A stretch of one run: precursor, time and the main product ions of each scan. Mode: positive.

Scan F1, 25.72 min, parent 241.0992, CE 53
mz: [61.9812, 91.9500, 127.0126, 128.0159, 241.1014]
intensity: [17, 27, 97, 100, 39]

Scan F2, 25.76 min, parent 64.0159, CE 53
mz: [52.0179, 52.1401, 54.9167, 59.7441, 60.4673, 64.0187]
intensity: [46, 47, 48, 48, 55, 100]

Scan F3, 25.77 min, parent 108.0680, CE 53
mz: [57.4088, 68.0267, 78.0718]
intensity: [84, 100, 95]

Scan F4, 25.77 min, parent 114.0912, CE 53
mz: [84.4618, 114.0919]
intensity: [13, 100]

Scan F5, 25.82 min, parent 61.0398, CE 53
mz: [51.1981, 56.8953, 61.0401]
intensity: [2, 2, 100]

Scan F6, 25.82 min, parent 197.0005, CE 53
mz: [54.9112, 56.7851, 59.4543, 66.2129, 72.5794, 72.9374, 89.8474, 91.2083, 102.6059, 103.7663, 139.3308, 170.6587, 184.1926]
intensity: [29, 32, 31, 29, 28, 100, 33, 35, 30, 31, 38, 34, 41]

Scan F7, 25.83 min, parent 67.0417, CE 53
mz: [66.0342, 67.0294]
intensity: [81, 100]

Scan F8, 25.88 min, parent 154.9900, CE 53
mz: [52.7835, 53.6538, 69.6142, 75.3955, 75.5673, 76.1277, 87.7420, 96.4730]
intensity: [65, 63, 91, 71, 68, 100, 79, 78]

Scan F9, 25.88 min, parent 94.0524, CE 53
mz: [54.0343, 62.6814, 66.1886]
intensity: [100, 46, 50]

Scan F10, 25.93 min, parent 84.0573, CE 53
mz: [55.0184, 56.0499]
intensity: [37, 100]

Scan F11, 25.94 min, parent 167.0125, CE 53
mz: [56.3405, 73.3788, 92.4552, 110.6804]
intensity: [68, 80, 100, 84]

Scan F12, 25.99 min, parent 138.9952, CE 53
mz: [58.3596, 68.2489, 74.5683, 112.5946, 114.2813]
intensity: [66, 72, 100, 82, 81]

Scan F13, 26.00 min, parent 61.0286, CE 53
mz: [52.8582, 54.3353]
intensity: [100, 82]

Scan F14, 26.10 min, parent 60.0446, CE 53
mz: [57.0502, 60.0449]
intensity: [2, 100]

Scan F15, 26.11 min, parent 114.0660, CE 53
mz: [61.8255, 95.2550, 107.3636, 114.0666]
intensity: [20, 22, 24, 100]

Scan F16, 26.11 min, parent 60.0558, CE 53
mz: [60.0449, 60.0561, 60.0813]
intensity: [25, 100, 26]

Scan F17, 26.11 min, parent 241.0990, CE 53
mz: [56.9500, 63.9678, 70.0408, 73.9818, 107.0774, 127.0124, 128.0162, 152.1139, 175.1157, 226.2262]
intensity: [16, 14, 15, 16, 21, 91, 100, 27, 18, 19]

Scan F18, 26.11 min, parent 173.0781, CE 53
mz: [86.0966, 91.9503, 160.9218, 173.0791]
intensity: [54, 49, 40, 100]

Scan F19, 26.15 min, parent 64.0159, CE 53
mz: [52.2851, 64.0186]
intensity: [58, 100]

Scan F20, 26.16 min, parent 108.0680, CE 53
mz: [60.0515, 66.7638, 69.3888, 91.7771]
intensity: [90, 100, 84, 82]

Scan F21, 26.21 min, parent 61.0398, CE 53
mz: [61.0401, 61.0846]
intensity: [100, 4]

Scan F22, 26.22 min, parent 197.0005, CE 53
mz: [50.8397, 52.5327, 70.6159, 72.9374, 110.6567, 112.1179]
intensity: [39, 37, 39, 100, 47, 45]

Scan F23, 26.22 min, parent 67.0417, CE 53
mz: [51.5569, 62.0305]
intensity: [77, 100]

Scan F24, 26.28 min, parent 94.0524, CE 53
mz: [51.5998, 56.8239, 67.1642, 76.1174, 77.9523]
intensity: [82, 100, 98, 82, 93]

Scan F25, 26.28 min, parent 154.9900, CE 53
mz: [55.5998, 58.6236, 83.6139, 91.5522, 100.5950, 129.1386, 132.3396, 137.6507]
intensity: [70, 83, 92, 93, 80, 84, 100, 78]

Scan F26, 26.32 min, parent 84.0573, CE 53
mz: [56.0500, 80.0381]
intensity: [100, 45]

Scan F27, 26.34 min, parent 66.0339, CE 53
mz: [51.2834, 56.5899, 59.2388, 66.0343]
intensity: [6, 5, 6, 100]

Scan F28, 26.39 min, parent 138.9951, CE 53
mz: [75.4292, 113.8438, 117.8497, 121.6112]
intensity: [91, 100, 98, 93]

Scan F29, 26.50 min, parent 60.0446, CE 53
mz: [60.0449, 60.0561, 60.0813]
intensity: [31, 100, 30]

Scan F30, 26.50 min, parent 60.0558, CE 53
mz: [60.0449, 60.0561, 60.0813]
intensity: [33, 100, 29]

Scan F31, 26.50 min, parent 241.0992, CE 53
mz: [77.4679, 127.0129, 128.0160, 146.3652, 181.6747, 197.4799, 201.6487, 201.7083]
intensity: [44, 82, 100, 41, 44, 39, 45, 39]

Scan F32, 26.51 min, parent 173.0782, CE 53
mz: [58.8775, 59.6204, 70.4411, 86.0966, 89.0334, 93.2457, 99.6820]
intensity: [43, 36, 38, 100, 48, 43, 51]

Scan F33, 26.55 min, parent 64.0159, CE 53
mz: [64.0186]
intensity: [100]

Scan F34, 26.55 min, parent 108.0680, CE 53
mz: [54.6160]
intensity: [100]

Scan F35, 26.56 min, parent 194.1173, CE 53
mz: [64.0795, 91.9515, 107.0494, 135.0443, 181.1011]
intensity: [26, 34, 100, 76, 28]

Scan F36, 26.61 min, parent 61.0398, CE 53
mz: [61.0401, 61.0847]
intensity: [100, 3]

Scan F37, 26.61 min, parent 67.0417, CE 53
mz: [64.1133]
intensity: [100]

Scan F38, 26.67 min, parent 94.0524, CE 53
mz: [51.1137, 54.0343, 73.2519, 91.3063]
intensity: [72, 100, 65, 78]

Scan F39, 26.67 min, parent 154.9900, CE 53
mz: [57.4423, 84.1029, 88.0827, 93.5181, 102.5932, 107.5833, 117.7043]
intensity: [82, 99, 100, 87, 97, 85, 90]

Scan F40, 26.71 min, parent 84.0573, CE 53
mz: [56.0499, 59.0818, 60.0886]
intensity: [100, 75, 91]

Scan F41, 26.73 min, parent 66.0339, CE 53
mz: [54.4457, 55.9344, 56.4151, 66.0342]
intensity: [5, 5, 5, 100]

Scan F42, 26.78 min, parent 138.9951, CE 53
mz: [60.3800, 62.7913, 64.0994, 70.3913, 71.8690, 76.0317]
intensity: [91, 98, 96, 100, 96, 96]

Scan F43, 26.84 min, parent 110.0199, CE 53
mz: [51.0140, 51.8644, 59.3804, 64.6689, 100.4355, 106.9142]
intensity: [76, 79, 81, 73, 89, 100]

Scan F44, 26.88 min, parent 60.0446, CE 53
mz: [52.0212, 60.0449]
intensity: [1, 100]

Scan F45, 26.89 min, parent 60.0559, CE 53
mz: [57.9133, 60.0561]
intensity: [1, 100]

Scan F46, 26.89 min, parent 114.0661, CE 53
mz: [64.0298, 69.9904, 114.0666]
intensity: [28, 24, 100]

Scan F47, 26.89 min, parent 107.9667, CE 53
mz: [54.0949, 85.4334, 104.5723, 104.6764]
intensity: [88, 98, 100, 96]

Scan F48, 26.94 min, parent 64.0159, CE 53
mz: [52.3487, 58.6231, 64.0186]
intensity: [55, 50, 100]

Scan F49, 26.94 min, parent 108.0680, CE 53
mz: [55.9977, 65.7247, 69.1498, 78.6661, 82.2730, 91.9508]
intensity: [73, 73, 65, 63, 76, 100]

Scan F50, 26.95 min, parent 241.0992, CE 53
mz: [60.9717, 90.0423, 91.9516, 113.0273, 127.0125, 128.0163, 147.8679]
intensity: [35, 45, 67, 39, 100, 94, 48]

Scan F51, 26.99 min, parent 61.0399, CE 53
mz: [61.0401]
intensity: [100]

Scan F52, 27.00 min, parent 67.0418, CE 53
mz: [53.2958, 55.6763]
intensity: [100, 84]

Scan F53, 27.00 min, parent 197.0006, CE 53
mz: [57.4010, 58.8605, 72.9374, 81.1131]
intensity: [43, 44, 100, 52]

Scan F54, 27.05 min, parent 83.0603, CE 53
mz: [56.0500]
intensity: [100]

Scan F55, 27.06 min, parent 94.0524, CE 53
mz: [53.0265, 54.0344, 88.9732]
intensity: [67, 100, 74]

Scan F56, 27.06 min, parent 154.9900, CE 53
mz: [59.6720, 70.4233, 71.9987]
intensity: [92, 100, 99]

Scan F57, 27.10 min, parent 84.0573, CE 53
mz: [56.0501]
intensity: [100]

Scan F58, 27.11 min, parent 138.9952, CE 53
mz: [56.8245, 60.3983, 60.9858, 79.4241, 96.6861, 98.9850]
intensity: [93, 75, 74, 74, 100, 96]

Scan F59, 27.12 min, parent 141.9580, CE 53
mz: [101.0794, 112.9656, 118.8525]
intensity: [100, 49, 51]

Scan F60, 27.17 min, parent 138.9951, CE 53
mz: [60.0435, 61.9454, 69.4997, 123.8053]
intensity: [93, 97, 97, 100]

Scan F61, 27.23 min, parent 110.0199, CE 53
mz: [54.0206, 73.5395, 91.9505, 97.7209]
intensity: [69, 84, 100, 74]

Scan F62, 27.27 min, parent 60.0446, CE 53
mz: [53.9409, 60.0449]
intensity: [1, 100]

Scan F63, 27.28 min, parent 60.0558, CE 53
mz: [60.0448, 60.0561, 60.0812]
intensity: [70, 100, 30]

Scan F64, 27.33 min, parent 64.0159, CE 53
mz: [53.9667, 57.3260, 60.8885, 60.9856, 64.0186]
intensity: [79, 100, 78, 97, 94]

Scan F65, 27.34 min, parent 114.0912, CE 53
mz: [83.8975, 114.0918]
intensity: [29, 100]

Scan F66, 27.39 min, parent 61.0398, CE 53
mz: [61.0401, 61.0845, 61.1338]
intensity: [100, 3, 2]

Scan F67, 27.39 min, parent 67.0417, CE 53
mz: [59.9633, 63.2298]
intensity: [100, 100]

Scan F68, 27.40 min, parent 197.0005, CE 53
mz: [54.0170, 54.5079, 59.3671, 72.9374, 82.5883, 130.2848, 184.4026]
intensity: [43, 40, 41, 100, 55, 48, 62]

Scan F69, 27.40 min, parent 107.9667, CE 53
mz: [53.6496, 57.4558, 59.7902, 60.1343, 60.1971, 68.0099, 87.1331, 93.6719, 99.4513, 101.3478]
intensity: [66, 65, 62, 63, 63, 69, 79, 74, 100, 75]

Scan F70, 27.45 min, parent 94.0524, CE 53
mz: [51.4525, 54.0344, 62.8845, 66.5861, 68.1126]
intensity: [59, 100, 72, 61, 65]

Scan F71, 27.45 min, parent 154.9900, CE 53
mz: [50.3068, 53.1808, 56.3277, 63.3895, 79.1720, 91.9517, 94.2686, 141.9352]
intensity: [44, 49, 52, 50, 60, 100, 54, 56]

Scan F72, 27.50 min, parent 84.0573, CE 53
mz: [56.0501]
intensity: [100]

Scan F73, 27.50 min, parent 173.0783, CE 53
mz: [51.3291, 53.3177, 59.4333, 86.0966, 116.0100, 120.3888, 122.6895, 142.7216, 146.0701, 161.5711]
intensity: [58, 58, 60, 100, 70, 78, 67, 78, 66, 79]

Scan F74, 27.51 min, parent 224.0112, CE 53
mz: [55.9349, 56.9427, 70.0118, 72.9374, 90.9480, 91.9498, 113.9641, 115.0545, 125.0158, 131.9745, 137.8558, 159.9697, 194.2122, 207.0578]
intensity: [8, 100, 8, 78, 23, 9, 46, 13, 93, 37, 8, 17, 7, 20]

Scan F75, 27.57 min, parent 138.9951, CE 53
mz: [54.5726, 54.6465, 56.0499, 56.9022, 63.6327, 75.5833, 129.9642]
intensity: [100, 90, 85, 93, 75, 98, 92]

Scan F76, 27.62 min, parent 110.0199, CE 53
mz: [58.2295, 61.6976, 63.5438, 66.1517, 70.8336, 71.0288, 77.0949]
intensity: [85, 90, 90, 85, 94, 99, 100]

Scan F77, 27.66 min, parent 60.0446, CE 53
mz: [60.0449, 60.0561, 60.0813]
intensity: [100, 79, 31]

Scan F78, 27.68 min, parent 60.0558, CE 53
mz: [60.0449, 60.0561, 60.0812]
intensity: [100, 79, 30]

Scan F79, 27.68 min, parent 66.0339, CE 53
mz: [66.0342]
intensity: [100]

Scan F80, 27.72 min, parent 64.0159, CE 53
mz: [58.8349, 64.0185]
intensity: [75, 100]

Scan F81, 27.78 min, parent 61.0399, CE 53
mz: [54.2593, 58.9895, 61.0401]
intensity: [1, 1, 100]

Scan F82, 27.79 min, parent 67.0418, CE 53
mz: [66.0342, 67.0294, 67.0420]
intensity: [100, 97, 20]

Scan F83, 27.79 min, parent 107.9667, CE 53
mz: [59.2333, 64.7350, 84.8642]
intensity: [93, 88, 100]

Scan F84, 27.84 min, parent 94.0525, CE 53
mz: [54.0344, 69.9896, 75.9247, 91.9518]
intensity: [73, 66, 66, 100]

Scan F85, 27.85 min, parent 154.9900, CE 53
mz: [52.5540, 57.4741, 58.5674, 65.4573, 66.0674, 71.0600, 73.6274, 82.8900, 141.6257]
intensity: [72, 88, 74, 94, 74, 81, 86, 75, 100]

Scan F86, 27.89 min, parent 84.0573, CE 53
mz: [56.0499, 72.6027]
intensity: [100, 36]

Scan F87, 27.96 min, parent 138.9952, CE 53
mz: [50.0515, 56.7353, 58.7449, 59.7005, 65.6602, 97.4606]
intensity: [82, 75, 84, 74, 88, 100]

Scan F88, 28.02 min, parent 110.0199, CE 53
mz: [51.0108, 70.2146, 87.3391]
intensity: [65, 72, 100]

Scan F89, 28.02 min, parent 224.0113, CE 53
mz: [55.9348, 56.9427, 72.9375, 90.9480, 91.9518, 113.9639, 125.0157, 128.0626, 131.9747, 138.1035, 159.9700, 179.0625, 182.0028, 182.9870]
intensity: [10, 100, 80, 28, 9, 65, 95, 10, 31, 9, 15, 9, 9, 13]

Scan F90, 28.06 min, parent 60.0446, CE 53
mz: [60.0449, 60.0561, 60.0812]
intensity: [100, 42, 21]

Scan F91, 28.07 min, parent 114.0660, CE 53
mz: [50.5299, 57.6334, 59.4065, 76.6921, 81.2936, 114.0666]
intensity: [45, 52, 49, 54, 56, 100]

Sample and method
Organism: Rattus norvegicus
Mass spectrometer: Thermo Q Exactive Orbitrap
Time: 3 weeks treatment
Health: control (group housed)
Material: serum
Treatment: vehicle (saline)
Sample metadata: group: Control
Data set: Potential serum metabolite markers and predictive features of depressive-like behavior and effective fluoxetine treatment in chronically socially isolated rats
